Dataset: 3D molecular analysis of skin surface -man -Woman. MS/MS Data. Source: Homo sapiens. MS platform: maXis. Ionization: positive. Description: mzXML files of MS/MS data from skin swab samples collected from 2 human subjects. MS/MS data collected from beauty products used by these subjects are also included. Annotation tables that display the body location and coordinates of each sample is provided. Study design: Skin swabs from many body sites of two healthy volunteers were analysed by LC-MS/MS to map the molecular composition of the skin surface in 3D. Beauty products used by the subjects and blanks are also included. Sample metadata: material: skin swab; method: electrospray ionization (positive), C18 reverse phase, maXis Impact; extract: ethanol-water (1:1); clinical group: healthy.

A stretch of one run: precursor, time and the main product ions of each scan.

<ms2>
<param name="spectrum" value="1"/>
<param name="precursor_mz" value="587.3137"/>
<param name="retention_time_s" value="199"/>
<mz>325.1985 290.0933 293.1353 308.2264 320.1254 297.1530 369.1750 383.2029 151.0724 352.2151 213.0740 329.1515 453.1133 568.2770 327.1720 456.7089 307.1721 278.1472 317.0631 433.2455 197.9289 251.1205 249.1091 388.0455 183.0646 260.1547 223.1497 428.6840</mz>
<intensity>999 460 460 426 391 382 374 374 365 365 356 356 356 348 339 339 330 313 313 304 295 295 287 287 278 278 269 269</intensity>
</ms2>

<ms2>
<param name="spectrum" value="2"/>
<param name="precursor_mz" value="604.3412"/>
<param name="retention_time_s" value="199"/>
<mz>472.1801 265.1447 236.8185 220.0358 466.7292 285.1617 303.1112 195.0830 256.9001 192.0812 274.0661 355.1760 423.2248 425.1309 120.1569 480.6688 561.3426 600.3254 176.1193 249.1123 365.1427 551.6611 155.0318 193.0894 307.1538 512.6545 587.3195 601.1938</mz>
<intensity>999 933 868 852 835 802 769 753 737 721 721 721 721 721 704 704 704 704 688 688 688 688 672 672 655 655 655 655</intensity>
</ms2>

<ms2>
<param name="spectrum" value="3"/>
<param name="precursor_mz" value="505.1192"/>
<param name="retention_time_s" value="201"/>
<mz>265.1371 133.9122 396.7349 121.0640 503.1408 133.1004 177.1589 173.1550 210.1520 293.0807 167.0678 351.0810 211.1608 147.1088 182.0588 237.0850 195.1692 438.1436 159.0022 371.2084 418.1708 329.1515 173.1288 199.0477 243.1173 502.0565 270.0904 466.1231</mz>
<intensity>999 771 686 662 662 626 626 614 614 602 590 590 578 566 566 554 542 530 518 518 518 506 482 469 469 469 457 457</intensity>
</ms2>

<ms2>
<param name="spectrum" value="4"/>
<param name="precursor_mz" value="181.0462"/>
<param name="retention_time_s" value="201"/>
<mz>181.0492 179.1353 135.0409 155.1607 162.1447 107.0953 111.1222 135.0802 98.0330 153.0506 171.0635 141.9596 114.9500 170.0109 112.9529 137.1259 151.0847</mz>
<intensity>999 141 136 134 131 129 109 109 107 99 97 94 87 87 79 77 57</intensity>
</ms2>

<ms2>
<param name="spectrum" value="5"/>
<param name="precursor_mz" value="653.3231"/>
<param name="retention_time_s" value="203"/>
<mz>653.3325 651.3866 181.0531 294.1652 327.1647 339.1271 221.1147 292.0627 344.1043 333.2044 411.2399 269.0773 199.0533 326.2114 339.1638 339.1894 314.0154 337.1434 369.2228 193.0838 174.0650 351.2201 353.1570 566.1721 585.5678 203.9267 353.2094 635.3832</mz>
<intensity>999 253 212 166 158 158 149 146 146 144 141 138 135 135 135 135 132 132 132 126 118 118 118 118 118 115 115 115</intensity>
</ms2>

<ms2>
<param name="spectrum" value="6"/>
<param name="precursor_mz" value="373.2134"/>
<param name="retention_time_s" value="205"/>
<mz>137.0955 209.1497 193.0810 281.0325 211.1680 135.0524 170.8969 233.1389 353.0522 139.0741 133.1005 287.1210 147.1133 334.0696 109.0971 109.1108 285.0775 317.1586 325.1087 210.1438 282.0945 293.0908 194.1611 265.1056 121.1012 319.1929 337.1031 277.0229</mz>
<intensity>999 791 599 495 487 478 469 469 469 460 452 452 443 434 408 408 408 408 408 400 400 400 391 391 382 374 374 356</intensity>
</ms2>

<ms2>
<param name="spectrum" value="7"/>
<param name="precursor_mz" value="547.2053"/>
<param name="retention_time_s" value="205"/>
<mz>267.1565 307.1523 545.1988 387.1284 399.2839 305.1276 545.2795 118.1515 163.0557 166.0326 185.0979 461.2072 227.1305 260.1577 278.1305 307.1126 335.1509 372.9935 372.1714 498.6637 201.1084 268.1508 366.1979 383.1404 285.0809 287.1480 344.9909 491.5954</mz>
<intensity>999 939 777 545 545 525 495 484 484 484 464 454 444 444 444 444 444 444 434 424 404 404 404 404 394 394 394 394</intensity>
</ms2>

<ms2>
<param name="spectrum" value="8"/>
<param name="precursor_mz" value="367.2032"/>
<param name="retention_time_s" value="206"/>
<mz>365.1338 365.1941 184.0730 169.0856 258.0976 166.1249 346.6528 319.1502 119.0815 313.1694 197.0924 309.1285 365.2305 149.0949 201.0435 327.1071 170.1276 239.1180 346.1379 184.1054 191.1086 273.1179 314.1352 127.0737 288.0396 215.0453 95.0546 112.9952</mz>
<intensity>999 320 244 226 226 218 213 200 186 186 182 182 182 178 178 178 173 169 164 160 160 160 160 155 155 151 146 146</intensity>
</ms2>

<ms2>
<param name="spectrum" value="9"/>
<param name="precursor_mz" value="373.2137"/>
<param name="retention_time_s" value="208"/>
<mz>209.1534 133.0993 191.1438 210.1540 137.0972 193.1555 138.0995 109.1072 298.0767 119.0826 121.1038 310.2040 147.0582 341.1903 153.8026 196.1103 307.0257 107.0829 194.0836 260.1644 111.0446 135.1160 211.1644 356.1972 127.0738 108.0884 203.0665 371.1971</mz>
<intensity>999 659 600 556 443 439 435 242 237 229 229 220 215 215 211 211 211 206 206 206 202 202 197 197 193 188 188 179</intensity>
</ms2>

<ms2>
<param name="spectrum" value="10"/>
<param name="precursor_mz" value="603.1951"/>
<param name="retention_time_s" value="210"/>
<mz>603.1981 249.0715 566.1865 594.7353 103.0437 217.0904 600.9987 248.0642 341.2049 459.1409 305.1348 367.2158 285.1290 519.1644 600.1737 455.1705 337.0992 510.4892 137.0606 209.0835 275.0060 351.1850 264.0956 448.0899 163.0787 531.2058 489.2773 503.3417</mz>
<intensity>999 176 176 169 163 159 156 152 152 152 149 149 146 146 146 142 139 139 135 135 135 135 132 132 129 129 125 125</intensity>
</ms2>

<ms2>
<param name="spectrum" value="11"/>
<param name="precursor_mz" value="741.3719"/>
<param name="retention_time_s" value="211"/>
<mz>506.2168 368.2080 385.2549 218.0944 439.1940 401.1576 190.0618 335.1837 633.2377 225.1103 253.1051 167.0369 367.1890 181.0878 352.0470 395.2060 516.6865 159.0799 427.2386 604.2084 737.2233 124.0495 356.1894 369.1099 168.0416 214.0803 309.1495 739.3757</mz>
<intensity>999 837 808 793 749 720 705 705 705 676 676 646 646 632 632 632 632 617 617 617 617 602 602 602 587 587 573 573</intensity>
</ms2>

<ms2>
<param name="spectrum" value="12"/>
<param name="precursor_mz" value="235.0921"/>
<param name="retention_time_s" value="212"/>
<mz>131.0509 197.1192 199.0617 105.0434 186.0713 193.0451 193.1529 219.0995 233.0326 173.0579 196.9165 226.1118 117.0714 147.0363 136.0813 123.0385 132.0485 190.0603 187.0799 201.0915 207.1167 177.9040 77.9366 94.0752 128.0628 233.1420 180.9566 187.0990</mz>
<intensity>999 899 899 865 832 832 832 832 815 799 799 799 782 782 765 732 699 666 649 649 649 616 566 566 566 566 549 483</intensity>
</ms2>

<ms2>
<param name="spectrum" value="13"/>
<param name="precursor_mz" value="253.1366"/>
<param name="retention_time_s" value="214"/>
<mz>253.1388 251.1205 251.1642 245.0670 105.0638 175.1196 105.0332 134.1080 211.0884 173.0031 195.0997 127.1163 193.0976 196.0237 177.0608 105.0801 207.0937 211.9858 234.1642 230.0193 237.1953 194.1279 235.1710 194.0918 251.1404 236.1758 178.0607 205.1193</mz>
<intensity>999 575 356 351 260 260 251 246 242 228 224 214 214 214 210 201 201 201 196 192 192 187 182 173 173 169 164 160</intensity>
</ms2>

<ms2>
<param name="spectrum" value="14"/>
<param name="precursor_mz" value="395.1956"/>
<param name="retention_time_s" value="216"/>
<mz>393.1932 324.1065 134.0989 393.2255 165.0494 209.0433 256.1319 184.1056 268.0468 205.0510 357.1143 233.1512 341.9333 379.1966 379.2354 121.0969 211.1319 229.8202 169.1193 172.1116 331.9379 393.0764 378.1973 245.0702 312.0717 323.1417 393.1449 163.0380</mz>
<intensity>999 558 522 486 432 414 405 396 396 387 387 378 378 378 378 369 369 360 351 351 351 351 342 333 324 324 324 315</intensity>
</ms2>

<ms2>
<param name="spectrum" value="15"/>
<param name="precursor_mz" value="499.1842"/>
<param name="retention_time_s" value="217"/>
<mz>497.1602 497.2628 309.1578 371.2047 468.6706 269.1460 369.2631 211.1319 249.1595 317.1676 137.0595 156.0769 315.7921 151.0847 226.1389 295.1459 352.1891 151.0407 161.0567 239.0505 283.1433 226.0341 297.1566 312.1877 382.1557 149.8615 177.0609 209.0749</mz>
<intensity>999 801 418 404 383 368 361 347 347 347 340 340 340 333 333 326 326 319 312 305 305 297 297 297 297 291 291 291</intensity>
</ms2>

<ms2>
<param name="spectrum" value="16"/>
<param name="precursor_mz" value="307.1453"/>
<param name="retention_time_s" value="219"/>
<mz>277.1058 305.1393 231.1405 139.0788 208.1147 214.0424 125.0936 305.2077 248.0860 259.0802 305.1799 216.1207 289.1042 151.0675 289.1278 185.1168 247.0838 249.1185 250.1594 193.0782 82.9830 86.0385 181.1950 173.1419 118.0629 128.0606 172.1142 281.0892</mz>
<intensity>999 954 865 850 820 820 805 790 775 775 775 761 731 701 701 686 686 671 656 641 627 627 627 597 581 581 581 581</intensity>
</ms2>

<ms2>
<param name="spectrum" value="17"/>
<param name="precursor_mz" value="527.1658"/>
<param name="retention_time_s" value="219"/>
<mz>181.0487 185.0810 343.1060 140.0476 283.1567 523.7637 182.0550 306.1751 185.1521 495.1277 153.0546 266.1437 275.0884 382.8600 154.0580 309.1390 393.1472 125.0580 126.0661 184.9544 199.0647 261.0542 297.1117 313.1765 301.1253 325.0870 200.0485 317.0630</mz>
<intensity>999 443 338 315 264 260 237 237 225 218 210 202 202 202 194 190 190 187 187 187 183 183 183 179 171 171 167 167</intensity>
</ms2>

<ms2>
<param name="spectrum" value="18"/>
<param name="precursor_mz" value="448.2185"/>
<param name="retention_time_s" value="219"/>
<mz>437.7375 292.0865 445.2083 288.1202 253.1462 353.6546 393.2301 177.0528 224.1348 249.1090 125.0647 131.0646 233.1085 338.1089 352.1291 361.1612 437.2191 446.2486 320.1787 158.1324 356.1067 421.1512 405.1317 424.1874 189.0834 315.2793 440.6801 358.0851</mz>
<intensity>999 799 774 711 662 649 637 624 624 624 612 587 587 574 574 574 574 574 562 549 549 549 537 537 524 512 512 500</intensity>
</ms2>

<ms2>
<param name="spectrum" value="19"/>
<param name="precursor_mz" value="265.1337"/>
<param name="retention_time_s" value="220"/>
<mz>263.1266 209.1213 241.0980 249.1420 252.0738 137.0605 135.0778 142.9978 225.1102 222.9683 257.9350 213.1349 127.0759 248.2208 107.0911 208.1472 251.7579 231.1375 236.1236 109.0984 263.0841 153.0924 205.0936 91.0517 249.1046 229.1213 173.0109 203.1429</mz>
<intensity>999 686 447 433 403 380 343 343 343 313 298 291 283 283 276 268 268 261 261 246 246 239 239 231 224 216 194 164</intensity>
</ms2>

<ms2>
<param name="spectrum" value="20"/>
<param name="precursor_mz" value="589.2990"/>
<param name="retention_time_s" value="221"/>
<mz>544.6802 496.1749 468.8771 587.3054 335.1852 586.3091 309.1635 578.3198 265.1413 419.2214 384.7082 351.1736 586.8057 520.0533 556.2892 579.3137 267.1252 514.3152 586.8377 133.0797 323.1486 321.1303 357.0914 191.0261 249.1028 586.9363 308.1669 323.1236</mz>
<intensity>999 876 803 803 793 783 711 711 700 598 587 567 567 556 556 556 536 536 525 515 515 505 505 494 494 494 484 484</intensity>
</ms2>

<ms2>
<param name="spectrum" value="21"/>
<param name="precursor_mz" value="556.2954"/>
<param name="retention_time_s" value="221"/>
<mz>532.9547 243.0520 389.1754 512.8571 328.6532 540.6048 553.3085 135.1171 429.1331 293.2919 545.8115 413.6570 188.0827 293.0874 496.8431 257.1361 320.1502 211.0623 243.1265 250.0995 100.9672 331.1440 546.3258 499.1769 545.3260 553.2244 554.6988 307.1475</mz>
<intensity>999 969 969 924 908 894 848 817 817 802 802 787 757 757 757 742 742 727 727 712 696 681 681 666 666 666 666 651</intensity>
</ms2>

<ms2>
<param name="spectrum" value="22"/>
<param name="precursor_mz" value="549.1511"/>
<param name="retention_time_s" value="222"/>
<mz>549.1572 337.1122 547.2766 422.7333 359.6686 339.1783 501.2047 309.1704 279.1371 283.1552 321.1873 200.0627 547.1669 185.0193 215.0715 268.0824 248.9991 310.2072 105.0291 546.9120 167.0754 221.0110 271.1085 351.1661 448.2287 498.2326 244.1423 307.0882</mz>
<intensity>999 281 274 220 210 199 199 188 185 178 178 171 167 160 160 156 153 153 149 146 142 142 139 139 139 139 135 135</intensity>
</ms2>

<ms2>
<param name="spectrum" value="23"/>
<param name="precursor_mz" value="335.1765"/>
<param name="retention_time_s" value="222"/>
<mz>333.1663 161.0768 239.1149 138.0620 293.0703 227.1964 145.0831 107.9187 277.1521 201.0773 291.1687 121.0924 318.1638 109.0277 274.8904 132.0965 317.1656 204.1142 333.0881 307.0847 293.1760 177.1270 206.9591 218.1796 106.0105 142.0425 144.1090 333.1353</mz>
<intensity>999 710 710 686 662 650 638 626 590 554 542 517 517 493 493 481 481 433 433 421 409 385 385 385 373 373 373 373</intensity>
</ms2>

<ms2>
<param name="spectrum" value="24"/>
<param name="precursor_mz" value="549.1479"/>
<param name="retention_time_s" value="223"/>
<mz>337.1044 547.2800 452.2743 231.0223 340.1786 290.1573 293.0974 339.1707 351.0391 479.2424 354.1410 219.0505 317.1548 338.1204 177.0580 185.0869 249.1402 375.0025 533.3219 181.0421 237.0970 283.1014 299.1321 268.7376 213.1202 242.9619 278.0506 294.1478</mz>
<intensity>999 661 411 404 382 375 375 367 367 360 352 338 331 331 323 323 323 323 316 308 308 308 294 286 279 279 272 272</intensity>
</ms2>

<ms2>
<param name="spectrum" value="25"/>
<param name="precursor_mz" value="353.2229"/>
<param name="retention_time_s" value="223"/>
<mz>351.2135 351.1711 205.0849 336.6609 182.1149 235.1549 275.0882 287.9848 154.0196 170.0288 263.1000 210.1177 310.9857 333.1750 127.9186 149.0972 160.9908 223.0900 153.9851 235.0847 213.0853 281.1657 306.0146 341.1052 225.0862 350.6849 278.0274 351.1397</mz>
<intensity>999 691 391 383 376 376 361 361 338 338 338 331 323 323 316 308 308 308 300 300 286 286 286 286 270 270 240 240</intensity>
</ms2>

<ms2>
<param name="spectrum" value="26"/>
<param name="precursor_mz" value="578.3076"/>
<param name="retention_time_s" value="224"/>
<mz>365.1364 366.1409 365.1949 501.9221 474.7043 290.1946 253.2442 575.3582 184.0702 305.1552 481.1658 576.2896 539.5267 151.0380 373.0894 486.1119 367.8792 447.6723 575.2723 576.2227 293.1724 353.0930 471.1248 576.1844 335.1397 465.7574 243.0953 355.1530</mz>
<intensity>999 733 320 254 225 216 196 196 191 191 191 191 187 183 183 183 179 179 179 179 175 175 175 175 171 171 166 166</intensity>
</ms2>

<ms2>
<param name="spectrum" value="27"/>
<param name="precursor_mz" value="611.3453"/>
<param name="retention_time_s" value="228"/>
<mz>608.8094 313.0883 195.1218 267.1512 355.0782 133.0590 483.6754 589.3303 209.2590 221.1353 353.1569 184.0784 393.2142 487.1484 285.0305 399.2123 609.2692 609.5182 429.2237 512.1586 274.0726 321.1730 377.1913 169.0997 608.7126 608.7520 151.0332 325.1158</mz>
<intensity>999 987 700 677 666 620 620 608 574 574 574 563 563 563 539 539 539 539 528 528 517 517 517 505 505 505 493 493</intensity>
</ms2>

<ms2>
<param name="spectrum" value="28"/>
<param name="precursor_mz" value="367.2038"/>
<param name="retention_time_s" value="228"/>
<mz>365.1344 365.1964 310.1644 309.1897 309.1649 349.1975 238.1403 316.2235 258.0976 232.1371 333.1791 211.8090 206.1296 167.0651 347.1940 364.1289 233.0842 242.0941 291.1660 98.0625 123.0826 148.1171 183.0994 196.0849 273.0718 309.7341 311.1439 233.0507</mz>
<intensity>999 483 399 359 348 326 314 309 303 292 286 275 270 258 258 253 241 241 230 224 224 224 224 224 208 208 208 202</intensity>
</ms2>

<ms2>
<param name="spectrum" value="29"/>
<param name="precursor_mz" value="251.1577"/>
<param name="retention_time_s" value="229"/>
<mz>251.1615 249.0839 249.1078 249.1486 217.0991 195.0996 233.1237 211.0623 144.0923 235.0971 235.1245 99.0445 193.1556 124.0384 213.1378 232.0825</mz>
<intensity>999 467 434 434 342 315 315 302 283 283 276 230 230 204 204 191</intensity>
</ms2>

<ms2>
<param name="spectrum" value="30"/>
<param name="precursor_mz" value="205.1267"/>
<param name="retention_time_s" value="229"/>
<mz>178.1252 104.9924 161.0314 167.1038 185.0275 195.0801 157.1204 177.1271 165.1311</mz>
<intensity>999 946 946 785 785 731 696 625 250</intensity>
</ms2>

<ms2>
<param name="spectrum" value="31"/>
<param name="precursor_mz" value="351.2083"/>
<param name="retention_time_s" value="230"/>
<mz>349.1928 167.0702 333.2087 293.0804 206.1323 175.0826 334.1312 311.1191 235.0918 94.8761 333.1667 345.8452 137.0628 180.1381 269.1522 305.2735 266.1435 293.1348 323.6781 344.1705 141.0858 249.1591 343.7128 276.1688 163.0353 203.0719 287.1546 332.1115</mz>
<intensity>999 906 721 659 576 556 546 535 525 515 515 515 504 504 504 504 473 473 473 473 463 463 463 453 443 443 443 443</intensity>
</ms2>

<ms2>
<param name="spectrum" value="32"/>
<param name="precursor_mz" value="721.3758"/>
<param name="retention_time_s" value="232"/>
<mz>718.9141 525.2812 425.2412 303.0485 717.3205 719.0540 385.1726 379.2157 265.1670 309.1857 370.1465 665.7281 391.2048 133.0819 569.3102 299.0495 699.2213 719.4246 124.0805 181.0448 696.8602 209.0775 527.2126 305.1553 351.1839 381.1753 383.1347 562.1910</mz>
<intensity>999 973 856 713 701 701 688 649 636 636 636 636 623 610 610 584 584 584 571 571 571 558 558 545 545 545 545 545</intensity>
</ms2>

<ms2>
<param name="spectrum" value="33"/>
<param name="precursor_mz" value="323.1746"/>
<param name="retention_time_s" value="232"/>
<mz>323.1794 285.2807 244.0707 249.1528 241.1380 111.0465 287.0703 137.0977 149.0681 222.1012 247.0899 247.1462 321.1278 121.0595 207.0993 279.1569 307.1603 157.0804 267.1868 307.1871 153.9826 151.0698 221.1530 223.1316 267.2681 138.1367 204.0829 280.1754</mz>
<intensity>999 490 417 390 364 357 357 344 344 344 311 304 304 298 298 291 291 278 278 278 271 265 265 258 258 245 245 245</intensity>
</ms2>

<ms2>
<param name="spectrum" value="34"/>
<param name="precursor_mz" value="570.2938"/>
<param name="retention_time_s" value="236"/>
<mz>456.6534 568.3262 339.1667 228.7622 277.3046 393.2025 125.0001 400.2908 337.1268 136.0674 248.0515 391.9366 113.0925 256.0330 435.2653 74.9040 335.1108 558.2814 567.3530 455.1278 99.0465 231.0709 268.1375 305.1537 568.2720 174.9958 553.3170 140.9889</mz>
<intensity>999 931 864 837 689 689 675 675 661 648 634 634 621 607 607 594 594 594 594 580 567 567 567 553 553 513 513 500</intensity>
</ms2>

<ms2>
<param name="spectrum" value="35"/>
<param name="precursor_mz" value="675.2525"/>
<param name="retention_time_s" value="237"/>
<mz>151.0389 295.0796 313.0901 181.0485 152.0481 365.1385 343.0982 323.1771 169.0467 556.1058 137.0662 387.0382 345.1662 327.1559 624.1497 373.1357 524.6384 132.0484 365.1968 405.1796 402.1684 491.6570 142.1208 376.1753 668.0258 338.2039 367.2002 431.2176</mz>
<intensity>999 294 287 280 225 198 191 184 163 146 141 136 134 129 127 124 122 120 120 120 117 117 115 115 115 112 112 112</intensity>
</ms2>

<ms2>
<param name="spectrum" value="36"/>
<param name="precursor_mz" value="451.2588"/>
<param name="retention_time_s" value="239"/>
<mz>451.2608 449.2472 449.2009 275.1839 445.1114 206.0866 210.1523 180.1408 281.9572 114.1022 225.1131 333.1024 167.0702 375.1181 200.1582 223.1286 309.1807 434.2606 431.2484 291.1176 317.0485 343.1926 365.2043 337.1029 421.2570 256.0933 272.1022 363.2480</mz>
<intensity>999 302 241 220 220 208 208 200 200 196 192 192 188 188 184 184 179 175 171 163 163 163 163 159 159 151 151 151</intensity>
</ms2>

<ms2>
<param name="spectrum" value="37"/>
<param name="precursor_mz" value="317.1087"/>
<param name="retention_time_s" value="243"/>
<mz>149.0640 161.1020 249.1528 235.1274 299.1321 106.0350 299.1949 297.1252 271.2133 125.0957 121.1055 251.0698 102.0620 157.0931 250.0836 273.0717 279.2234 291.0429 98.9711 105.0290 277.1652 221.1026 233.1205 260.0934 315.1589 227.0673 241.1318 224.9727</mz>
<intensity>999 722 698 662 650 626 626 602 590 566 553 553 541 517 505 493 481 481 457 457 457 445 445 445 445 433 433 409</intensity>
</ms2>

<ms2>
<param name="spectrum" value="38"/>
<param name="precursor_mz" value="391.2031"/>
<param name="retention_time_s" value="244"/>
<mz>389.1513 240.1563 153.0210 221.1531 280.9424 259.0866 349.1624 266.1534 149.0224 233.0794 363.3052 367.7345 129.0739 257.1520 263.1616 354.2087 389.2485 302.0897 317.1125 111.0445 281.1393 210.0475 214.1211 220.0918 265.0149 209.8641 222.1221 292.9613</mz>
<intensity>999 927 913 913 799 742 742 699 656 656 656 656 642 642 642 642 642 628 628 614 599 585 585 585 585 571 571 571</intensity>
</ms2>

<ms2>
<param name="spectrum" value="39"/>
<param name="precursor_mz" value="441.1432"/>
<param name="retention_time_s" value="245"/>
<mz>339.1224 427.1880 275.0193 271.1121 123.0850 301.1152 207.1369 393.1002 107.0995 137.0303 439.2652 217.0201 240.0794 422.1446 188.1105 325.1520 383.2031 230.1130 438.2975 270.0840 403.2497 359.2237 414.1149 327.9718 108.0863 233.1482 438.1271 149.0950</mz>
<intensity>999 730 685 674 662 662 640 640 629 617 606 595 584 584 561 561 561 528 528 516 516 505 505 494 483 471 471 460</intensity>
</ms2>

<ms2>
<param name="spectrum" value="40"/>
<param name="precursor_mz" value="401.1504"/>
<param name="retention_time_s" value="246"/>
<mz>399.1963 383.1515 293.0893 355.2324 217.0902 321.1127 399.3042 262.1038 297.1496 171.1391 271.1022 282.0714 221.0468 277.1822 307.0954 113.0884 155.0293 208.1091 261.1477 280.0826 106.9697 295.0468 181.0264 399.1133 300.0938 315.0746 316.0929 388.1398</mz>
<intensity>999 486 397 397 304 304 298 292 281 276 265 265 260 254 254 248 248 243 237 237 232 226 221 215 210 210 210 204</intensity>
</ms2>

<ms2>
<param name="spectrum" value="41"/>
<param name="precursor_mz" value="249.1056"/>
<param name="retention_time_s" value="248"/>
<mz>197.8279 154.9945 166.0376 107.0478 220.0681 211.1346 146.9904 189.1709 181.9512 143.1072 159.8489 191.0672 109.1004 151.0429 229.0722 139.1421 183.0994 158.9895 135.0523 162.9565 151.9763 244.9640 169.0544 113.0988 243.0923 243.2940 244.0334</mz>
<intensity>999 859 859 780 749 718 702 702 656 640 577 577 547 515 515 468 453 437 422 422 390 297 250 187 187 172 156</intensity>
</ms2>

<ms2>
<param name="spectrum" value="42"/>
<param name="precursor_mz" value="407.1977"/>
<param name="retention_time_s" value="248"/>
<mz>405.2299 251.1254 207.1395 289.1243 194.1749 231.1555 137.0908 373.1664 405.1873 154.9994 338.1599 389.2026 79.9649 315.1943 320.1785 209.0747 211.0738 304.1028 405.1555 166.0556 343.1965 229.0963 265.1412 213.1522 328.3680 399.7094 266.1046 187.0934</mz>
<intensity>999 811 799 752 670 623 588 564 529 517 505 505 494 494 494 482 482 482 482 470 470 458 458 446 435 435 423 411</intensity>
</ms2>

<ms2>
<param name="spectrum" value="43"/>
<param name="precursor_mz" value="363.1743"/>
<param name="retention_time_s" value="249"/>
<mz>223.0752 275.9373 249.1497 298.9704 307.1508 244.2325 127.0691 133.1095 163.0734 339.2185 167.0728 204.1312 327.2205 352.1252 361.1668 306.1401 217.1402 361.2063 84.0470 145.0231 255.1006 346.2320 186.1173 277.6990 303.1213 315.1766 290.1473 187.1315</mz>
<intensity>999 938 878 817 802 772 741 741 696 696 681 681 681 666 666 651 621 621 590 590 590 575 560 560 560 560 545 530</intensity>
</ms2>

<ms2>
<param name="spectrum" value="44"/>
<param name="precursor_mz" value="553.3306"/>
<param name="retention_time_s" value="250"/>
<mz>551.3084 112.0409 472.7682 551.2426 91.9828 545.6746 326.1574 465.2166 351.2183 251.1423 478.1323 260.1320 294.0695 499.2728 165.1285 181.0503 535.1901 544.6987 148.0856 345.1314 353.1569 524.4425 377.1952 536.3049 99.0445 402.2683 550.2871 245.1105</mz>
<intensity>999 524 524 524 504 504 495 495 475 466 456 446 446 446 437 437 437 437 407 407 407 407 398 398 388 378 378 369</intensity>
</ms2>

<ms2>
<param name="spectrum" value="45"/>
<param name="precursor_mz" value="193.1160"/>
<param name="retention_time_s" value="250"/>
<mz>172.1012 151.0798 149.1363 156.8985 99.9419 173.1368 163.0381 182.0830 131.0009 191.1528 141.0694 191.0730 139.8899 161.0568 165.1593 147.1161 151.1337</mz>
<intensity>999 926 908 854 818 781 763 708 672 672 617 581 418 400 363 254 254</intensity>
</ms2>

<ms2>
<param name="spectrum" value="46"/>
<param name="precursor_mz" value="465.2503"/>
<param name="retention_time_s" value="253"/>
<mz>445.2463 463.2710 335.1912 387.2226 223.0962 225.0715 149.0536 239.0935 195.0969 463.2246 273.1377 223.0724 165.0877 263.0842 313.1167 133.1004 329.7728 220.0683 264.1441 167.1116 247.0871 350.1562 356.1670 447.2531 181.1227 311.1370 205.0738 261.1090</mz>
<intensity>999 938 814 703 691 691 666 641 629 629 605 592 580 580 580 567 567 555 555 543 543 530 530 530 506 506 494 494</intensity>
</ms2>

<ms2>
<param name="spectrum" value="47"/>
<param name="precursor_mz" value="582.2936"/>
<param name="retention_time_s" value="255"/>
<mz>582.2994 579.3336 181.1361 255.1007 580.3633 249.1499 325.1949 266.0982 129.0377 385.1534 465.1180 353.1682 313.0392 320.1039 513.1952 237.1003 270.0969 184.0783 475.6506 580.3157 355.1009 401.0996 107.0500 455.2043 464.2342 550.9552 357.1253 399.1209</mz>
<intensity>999 625 617 617 582 521 504 495 452 443 434 417 408 408 400 382 382 374 374 374 365 365 356 356 356 356 348 348</intensity>
</ms2>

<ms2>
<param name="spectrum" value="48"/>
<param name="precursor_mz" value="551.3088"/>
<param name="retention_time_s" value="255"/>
<mz>221.1403 307.1560 187.0445 383.1171 218.1973 243.1483 200.9588 365.1247 285.1986 353.2206 393.1670 143.9681 149.1265 211.0971 477.1754 543.1484 549.3586 335.1827 491.3043 498.6949 246.1087 310.1687 337.0995 526.9891 548.5472 154.0939 286.0732 294.1754</mz>
<intensity>999 850 701 574 563 552 542 531 521 521 521 510 510 510 500 500 500 478 468 468 457 457 457 457 457 446 446 446</intensity>
</ms2>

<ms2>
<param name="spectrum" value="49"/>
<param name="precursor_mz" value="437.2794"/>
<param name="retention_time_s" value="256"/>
<mz>435.2343 435.2749 168.0314 335.1512 434.9957 205.0909 319.1611 434.7342 123.1159 303.1252 325.1915 102.0501 171.0427 188.0532 267.1458 110.9523 419.8618 122.1065 296.2000 384.1582 231.1074 377.1839 391.1964 142.0190 367.2121 122.0779 421.7112 181.0772</mz>
<intensity>999 558 353 347 347 285 279 279 273 273 273 267 267 261 261 254 254 248 242 236 230 230 230 223 223 217 217 211</intensity>
</ms2>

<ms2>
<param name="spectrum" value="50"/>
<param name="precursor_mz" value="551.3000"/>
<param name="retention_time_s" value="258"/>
<mz>549.2988 170.0758 267.1337 509.9767 392.1772 473.1581 542.8427 127.1209 282.1248 321.0770 509.2937 190.9712 259.1637 209.1497 526.9985 171.8402 334.0153 359.2236 179.0288 272.1354 279.1473 416.0693 116.0195 234.8379 240.0331 340.2497 385.7319 549.2236</mz>
<intensity>999 355 342 342 335 335 335 329 322 322 309 302 302 295 295 288 288 288 282 282 282 282 275 275 275 275 275 275</intensity>
</ms2>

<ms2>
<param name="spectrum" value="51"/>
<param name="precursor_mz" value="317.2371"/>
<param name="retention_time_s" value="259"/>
<mz>198.1857 199.1878 149.0578 315.2248 151.0455 143.1406 120.0630 233.1602 150.0661 163.1193 241.1567 315.1344 233.1024 109.1025 179.8472 237.1401 173.1183 302.1866 203.0635 299.0600 280.1357 164.0408 300.2418 141.0197 260.1674 281.1760 105.0291 151.0626</mz>
<intensity>999 600 389 221 174 168 156 152 146 146 140 140 134 131 121 121 118 118 115 115 112 109 109 106 106 106 103 103</intensity>
</ms2>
